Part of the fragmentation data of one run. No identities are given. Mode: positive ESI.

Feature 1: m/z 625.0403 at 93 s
mzs = { 393.9716, 455.9878, 475.9953, 477.9911, 540.0062, 558.0156, 622.0287, 623.0316 };
intensities = { 2, 2, 2, 4, 12, 4, 100, 20 };

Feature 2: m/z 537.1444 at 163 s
mzs = { 205.0184, 206.0224, 223.0291, 224.0317, 241.0396, 242.0427, 259.0499, 371.0800, 372.0847, 373.0880, 389.0933 };
intensities = { 100, 8, 100, 12, 62, 8, 8, 56, 12, 2, 9 };

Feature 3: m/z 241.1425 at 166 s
mzs = { 105.0352, 107.0910, 126.0560, 127.0593, 169.0536, 241.1428 };
intensities = { 9, 6, 100, 13, 5, 29 };

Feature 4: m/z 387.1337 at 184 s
mzs = { 139.0076, 141.0248, 149.1005, 157.0201, 195.0338, 196.0393, 213.0443, 214.0482, 231.0554, 232.0578, 249.0665, 250.0718, 265.0379, 385.2284 };
intensities = { 3, 3, 4, 3, 51, 5, 98, 11, 100, 8, 37, 4, 3, 3 };

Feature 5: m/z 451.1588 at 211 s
mzs = { 191.0658, 229.0740, 233.0787, 449.2198, 451.1588 };
intensities = { 6, 5, 4, 5, 100 };

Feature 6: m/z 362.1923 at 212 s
mzs = { 89.0617, 109.0645, 121.0649, 163.0741, 359.6781, 362.1943 };
intensities = { 11, 10, 19, 11, 15, 100 };

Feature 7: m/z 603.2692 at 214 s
mzs = { 227.0602, 228.0632, 245.0711, 246.0746, 263.0811, 264.0842, 415.1648, 416.1682, 417.1687, 433.1758 };
intensities = { 33, 3, 43, 4, 32, 3, 100, 21, 4, 3 };

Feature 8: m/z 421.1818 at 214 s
mzs = { 167.0718, 205.0845, 233.0770, 234.0795, 249.0633, 249.0930, 251.0888, 337.1602, 339.1796, 355.1697, 365.1570, 383.1653, 384.1667, 401.1755 };
intensities = { 6, 5, 100, 11, 3, 3, 6, 5, 3, 6, 3, 24, 5, 3 };

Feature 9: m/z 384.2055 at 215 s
mzs = { 89.0619, 121.0657, 181.0426, 227.0601, 233.0714, 245.0712, 263.0797, 267.1223, 278.0689, 365.1898, 366.2103, 381.6992, 382.1944, 384.2063 };
intensities = { 6, 5, 3, 6, 5, 5, 4, 5, 4, 4, 3, 8, 5, 100 };

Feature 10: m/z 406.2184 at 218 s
mzs = { 89.0609, 159.1201, 177.1116, 233.0758, 243.0792, 277.0991, 291.1239, 391.2149, 403.2141, 403.7170, 406.2181 };
intensities = { 2, 2, 2, 2, 2, 2, 2, 2, 4, 2, 100 };

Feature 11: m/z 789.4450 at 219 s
mzs = { 789.4452 };
intensities = { 100 };

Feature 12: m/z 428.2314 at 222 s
mzs = { 89.0607, 119.0865, 133.0870, 177.1125, 218.0983, 233.0765, 290.2124, 335.2379, 403.2059, 425.2188, 425.2622, 426.2212, 426.2588, 428.2307 };
intensities = { 2, 1, 2, 2, 2, 4, 2, 2, 2, 4, 3, 2, 2, 100 };

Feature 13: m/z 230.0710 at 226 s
mzs = { 77.0401, 100.9919, 105.0347, 117.0035, 145.0184, 147.9844, 149.0605, 160.9921, 161.9950, 163.0285, 165.9938, 179.0030, 197.0131, 215.0245 };
intensities = { 18, 9, 100, 6, 8, 11, 31, 96, 7, 6, 10, 78, 60, 26 };

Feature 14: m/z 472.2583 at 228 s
mzs = { 89.0611, 128.1112, 133.0865, 218.1009, 233.0802, 261.1115, 263.1250, 265.1362, 289.1508, 469.2442, 469.7478, 470.3309, 472.2575 };
intensities = { 3, 2, 3, 2, 7, 7, 4, 2, 2, 3, 3, 2, 100 };

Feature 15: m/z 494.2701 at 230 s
mzs = { 89.0612, 133.0863, 177.1146, 188.1023, 205.0861, 233.0686, 251.1655, 265.0822, 283.1527, 321.1250, 491.2593, 491.7652, 492.2694, 494.2702 };
intensities = { 1, 1, 1, 1, 1, 1, 1, 1, 1, 1, 2, 1, 1, 100 };

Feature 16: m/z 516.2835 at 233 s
mzs = { 89.0601, 109.1038, 133.0887, 135.1178, 177.1128, 193.1611, 202.1471, 233.0820, 262.1278, 305.1329, 513.2711, 513.7796, 514.2819, 516.2822 };
intensities = { 2, 3, 2, 2, 1, 1, 1, 1, 1, 1, 4, 2, 2, 100 };

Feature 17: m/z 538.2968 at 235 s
mzs = { 177.1117, 233.0808, 277.1033, 329.0842, 333.0582, 334.0702, 395.1972, 477.2454, 479.2301, 519.3073, 535.2905, 535.7928, 536.2990, 538.2958 };
intensities = { 1, 1, 1, 1, 1, 1, 1, 5, 1, 1, 3, 1, 2, 100 };

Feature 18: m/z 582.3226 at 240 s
mzs = { 73.0307, 89.0619, 102.0692, 124.0839, 133.0879, 146.0958, 155.1025, 177.1134, 305.1371, 337.1080, 365.1356, 558.0053, 579.3534, 582.3209 };
intensities = { 5, 9, 4, 5, 38, 6, 5, 10, 3, 8, 3, 5, 4, 100 };

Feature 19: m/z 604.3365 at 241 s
mzs = { 89.0617, 133.0871, 457.1877, 466.9874, 601.3368, 604.3355 };
intensities = { 1, 3, 1, 1, 2, 100 };

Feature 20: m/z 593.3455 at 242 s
mzs = { 107.0505, 131.0515, 133.0523, 133.0885, 147.0833, 173.0969, 187.1121, 189.1267, 279.1561, 283.1702, 307.1697, 308.1765, 349.1822, 361.1769 };
intensities = { 80, 22, 20, 13, 19, 13, 25, 24, 14, 35, 100, 23, 26, 13 };

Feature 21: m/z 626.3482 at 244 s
mzs = { 477.9908, 478.9955, 540.0076, 541.0107, 542.0103, 559.0186, 622.0247, 623.0312, 624.0346, 626.3491 };
intensities = { 4, 3, 3, 12, 3, 4, 5, 100, 27, 12 };

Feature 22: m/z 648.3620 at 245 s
mzs = { 133.0858, 177.1142, 335.1003, 335.1865, 337.1048, 351.2150, 645.3567, 648.3610 };
intensities = { 2, 2, 2, 2, 6, 1, 1, 100 };

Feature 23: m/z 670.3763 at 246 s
mzs = { 133.0835, 151.0392, 166.0925, 622.0208, 667.3685, 668.3590, 670.3738 };
intensities = { 2, 2, 3, 2, 4, 3, 100 };

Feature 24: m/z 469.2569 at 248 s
mzs = { 81.0723, 123.0557, 124.0585, 141.0664, 165.1311, 207.0525, 207.1485, 211.1340, 233.0759, 332.1868, 449.2589, 451.2819, 452.2850, 467.2615 };
intensities = { 10, 100, 8, 50, 9, 8, 17, 7, 9, 8, 7, 38, 13, 39 };

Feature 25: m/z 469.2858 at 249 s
mzs = { 89.0630, 123.0558, 125.0980, 139.0529, 141.0677, 163.1135, 193.1226, 261.1140, 345.1499, 451.2818, 452.2872, 467.2662, 467.3100, 469.2894 };
intensities = { 5, 19, 8, 10, 37, 4, 6, 5, 11, 13, 4, 18, 13, 100 };

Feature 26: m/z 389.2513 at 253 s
mzs = { 217.0823, 235.0928, 275.1737, 298.9888, 387.2347, 387.2700, 389.2524 };
intensities = { 4, 4, 4, 3, 7, 6, 100 };

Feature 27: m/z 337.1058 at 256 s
mzs = { 120.0837, 130.0667, 221.1186, 301.2224, 321.2571, 335.1842, 337.1058 };
intensities = { 2, 2, 3, 2, 2, 100, 10 };

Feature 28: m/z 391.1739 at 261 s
mzs = { 83.0868, 107.0854, 125.0991, 139.0494, 157.0857, 231.1242, 245.1401, 269.1880, 273.1008, 297.9950, 318.2030, 389.1985, 389.2359, 391.1748 };
intensities = { 4, 5, 5, 6, 5, 5, 4, 4, 7, 4, 4, 11, 6, 100 };

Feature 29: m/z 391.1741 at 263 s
mzs = { 83.0881, 97.1023, 125.0967, 129.0915, 157.0871, 171.1015, 195.1145, 227.1287, 231.1274, 233.0841, 235.0934, 245.1407, 373.2044, 389.1929 };
intensities = { 61, 74, 100, 37, 46, 94, 38, 54, 45, 50, 55, 74, 49, 82 };

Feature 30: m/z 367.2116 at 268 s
mzs = { 275.1324, 365.1372, 365.1958, 365.2258, 367.2107 };
intensities = { 3, 8, 10, 10, 100 };

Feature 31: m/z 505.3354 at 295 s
mzs = { 121.0682, 298.1805, 335.1844, 503.2476, 503.2979, 505.3344 };
intensities = { 3, 3, 3, 4, 8, 100 };

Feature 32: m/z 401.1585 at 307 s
mzs = { 109.1038, 243.0963, 245.0786, 280.1987, 401.1592 };
intensities = { 3, 2, 3, 2, 100 };

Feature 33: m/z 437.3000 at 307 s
mzs = { 121.0398, 121.0670, 123.0569, 135.1165, 139.0524, 141.0665, 153.1279, 248.2007, 249.2066, 417.2733, 419.2848, 434.2617, 435.2763, 437.2990 };
intensities = { 9, 20, 24, 7, 66, 21, 5, 41, 9, 8, 6, 6, 100, 51 };

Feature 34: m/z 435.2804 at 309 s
mzs = { 95.0635, 107.0858, 121.0389, 121.0682, 123.0565, 124.0434, 139.0515, 141.0688, 248.2014, 249.2026, 351.1866, 433.2168, 433.2550 };
intensities = { 11, 12, 16, 15, 33, 14, 100, 34, 39, 12, 10, 18, 32 };

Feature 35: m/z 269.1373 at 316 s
mzs = { 86.0628, 100.0782, 212.2378, 254.2493, 255.2484, 269.1354 };
intensities = { 5, 24, 4, 100, 5, 6 };

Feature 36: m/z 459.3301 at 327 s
mzs = { 138.1289, 149.0646, 256.1719, 256.2275, 274.1783, 320.1862, 413.2904, 440.2752, 456.3318, 457.3185, 459.3292 };
intensities = { 7, 3, 3, 3, 4, 7, 5, 5, 4, 10, 100 };

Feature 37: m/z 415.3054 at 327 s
mzs = { 84.0818, 130.0884, 147.1122, 413.2841, 415.3038 };
intensities = { 4, 10, 5, 17, 100 };

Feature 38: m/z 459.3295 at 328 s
mzs = { 306.1684, 457.3153, 459.3302 };
intensities = { 6, 18, 100 };

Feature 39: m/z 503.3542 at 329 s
mzs = { 291.0169, 323.6526, 357.1839, 501.3306, 503.3564 };
intensities = { 3, 2, 2, 11, 100 };

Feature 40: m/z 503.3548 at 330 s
mzs = { 417.1651, 501.2879, 501.3430, 503.3550 };
intensities = { 4, 9, 16, 100 };

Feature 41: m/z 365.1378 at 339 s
mzs = { 81.0723, 134.9848, 152.9960, 162.9797, 180.9908, 199.0028, 237.0497, 365.1393 };
intensities = { 5, 52, 46, 55, 100, 6, 7, 8 };

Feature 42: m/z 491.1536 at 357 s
mzs = { 105.0350, 149.0609, 150.0642, 160.9920, 179.0029, 197.0135, 249.0442, 267.0548, 334.0968, 335.0992, 371.0813, 389.0907, 475.1070, 476.1102 };
intensities = { 62, 91, 9, 14, 13, 9, 10, 12, 100, 10, 22, 8, 54, 15 };

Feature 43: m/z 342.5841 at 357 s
mzs = { 77.0396, 105.0348, 106.0383, 149.0608, 150.0639, 176.9998, 182.9749, 194.9755, 204.9686, 212.9845, 220.9907, 239.0010, 265.0153, 283.0273 };
intensities = { 4, 100, 9, 64, 7, 5, 7, 11, 7, 9, 11, 10, 12, 9 };

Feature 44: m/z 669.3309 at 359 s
mzs = { 149.0603, 337.1054, 337.2067, 338.1094, 339.1107, 339.2515, 351.0839, 355.2162, 356.2205, 373.2272, 374.2310, 391.2388, 392.2401, 669.3304 };
intensities = { 6, 23, 4, 19, 3, 13, 5, 43, 8, 100, 18, 15, 4, 8 };

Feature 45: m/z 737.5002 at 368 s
mzs = { 191.1111, 421.1974, 644.0064, 674.3062, 734.3285, 735.4418, 735.4849, 737.5018 };
intensities = { 2, 4, 2, 2, 3, 1, 3, 100 };

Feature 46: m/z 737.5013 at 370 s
mzs = { 131.0831, 674.3093, 734.3088, 734.3894, 734.4471, 734.5005, 735.2901, 735.4844, 737.5031 };
intensities = { 2, 2, 3, 2, 2, 3, 2, 7, 100 };

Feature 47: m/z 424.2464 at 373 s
mzs = { 223.1457, 265.2526, 266.2558, 357.1469 };
intensities = { 5, 100, 15, 12 };

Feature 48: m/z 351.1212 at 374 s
mzs = { 160.9913, 311.1897, 329.2018, 347.2087, 349.1836, 351.1218 };
intensities = { 4, 11, 7, 5, 5, 100 };

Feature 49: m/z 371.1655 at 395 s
mzs = { 123.1182, 371.1631 };
intensities = { 9, 100 };

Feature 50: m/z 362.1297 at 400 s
mzs = { 77.0405, 105.0355, 106.0384, 160.9932, 163.0771, 164.0801, 179.0037, 197.0147, 215.0255, 243.1014 };
intensities = { 3, 100, 10, 20, 44, 5, 18, 14, 8, 17 };

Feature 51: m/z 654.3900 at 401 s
mzs = { 89.0620, 102.0694, 124.0827, 133.0883, 144.0786, 177.1151, 335.1715, 353.1780, 365.1370, 451.2327, 652.0467, 652.3793, 652.7174, 654.3854 };
intensities = { 3, 2, 2, 5, 2, 2, 3, 2, 10, 2, 9, 11, 5, 100 };

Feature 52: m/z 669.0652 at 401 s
mzs = { 121.0662, 133.0874, 144.0790, 247.2097, 310.3121, 365.1394, 371.1669, 372.1685, 666.4215, 666.7209, 666.9258, 667.0522, 667.4006, 669.0616 };
intensities = { 2, 5, 3, 2, 4, 4, 16, 3, 5, 10, 5, 6, 5, 100 };

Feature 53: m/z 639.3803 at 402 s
mzs = { 89.0607, 102.0694, 121.0682, 133.0881, 163.0780, 177.1140, 247.2104, 291.2321, 407.2052, 451.2373, 636.4424, 637.3713, 637.7056, 639.3763 };
intensities = { 4, 2, 2, 8, 2, 3, 3, 2, 2, 2, 5, 10, 12, 100 };

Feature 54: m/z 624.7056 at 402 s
mzs = { 393.9738, 455.9893, 475.9969, 477.9919, 540.0086, 558.0197, 622.0316, 623.0347, 624.7013 };
intensities = { 2, 2, 2, 4, 11, 3, 100, 18, 11 };

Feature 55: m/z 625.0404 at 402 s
mzs = { 393.9734, 413.9807, 455.9922, 475.9972, 477.9942, 540.0104, 558.0209, 622.0323, 622.6957, 623.0352, 625.0369 };
intensities = { 2, 2, 2, 3, 4, 12, 4, 100, 2, 21, 18 };

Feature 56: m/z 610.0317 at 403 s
mzs = { 89.0620, 121.0674, 124.0830, 133.0878, 144.0785, 177.1148, 247.2073, 291.2341, 407.2074, 451.2324, 495.2610, 608.0205, 608.3558, 610.0259 };
intensities = { 3, 3, 1, 4, 2, 2, 1, 2, 1, 2, 1, 10, 10, 100 };

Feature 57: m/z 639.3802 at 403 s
mzs = { 89.0633, 133.0877, 144.0790, 166.0925, 177.1145, 247.2069, 343.2238, 365.1399, 366.1425, 595.3513, 636.4374, 637.3760, 637.7068, 639.3782 };
intensities = { 2, 3, 1, 2, 3, 1, 3, 5, 4, 1, 3, 5, 6, 100 };

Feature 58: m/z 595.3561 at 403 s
mzs = { 89.0618, 121.0671, 124.0807, 133.0882, 144.0779, 177.1147, 247.2079, 407.2061, 451.2338, 495.2599, 592.4148, 593.3437, 593.6791, 595.3509 };
intensities = { 2, 1, 1, 2, 1, 2, 1, 1, 1, 1, 1, 7, 6, 100 };

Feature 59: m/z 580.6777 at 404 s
mzs = { 89.0619, 121.0668, 133.0879, 177.1138, 247.2092, 451.2369, 463.2564, 495.2578, 507.2853, 578.3655, 578.6699, 578.8693, 579.0056, 580.6759 };
intensities = { 3, 2, 4, 2, 1, 1, 1, 1, 1, 6, 10, 4, 7, 100 };

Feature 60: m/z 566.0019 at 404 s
mzs = { 89.0625, 121.0672, 133.0887, 165.0930, 177.1158, 247.2089, 407.2075, 451.2362, 495.2609, 563.4055, 563.5003, 563.9951, 564.3291, 566.0007 };
intensities = { 3, 2, 4, 1, 2, 1, 1, 2, 1, 1, 2, 11, 10, 100 };

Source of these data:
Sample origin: Homo sapiens
MS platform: maXis
Study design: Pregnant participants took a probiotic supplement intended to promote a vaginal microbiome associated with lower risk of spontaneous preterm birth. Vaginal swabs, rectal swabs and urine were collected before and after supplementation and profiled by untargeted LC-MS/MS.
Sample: method: C18 RP-UHPLC, positive, Bruker maXis Impact; material: rectal swab; treatment: after probiotic supplement; clinical group: pregnant
Dataset: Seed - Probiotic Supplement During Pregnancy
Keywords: vaginal swabs, rectal swabs, urine, probiotic, pregnant
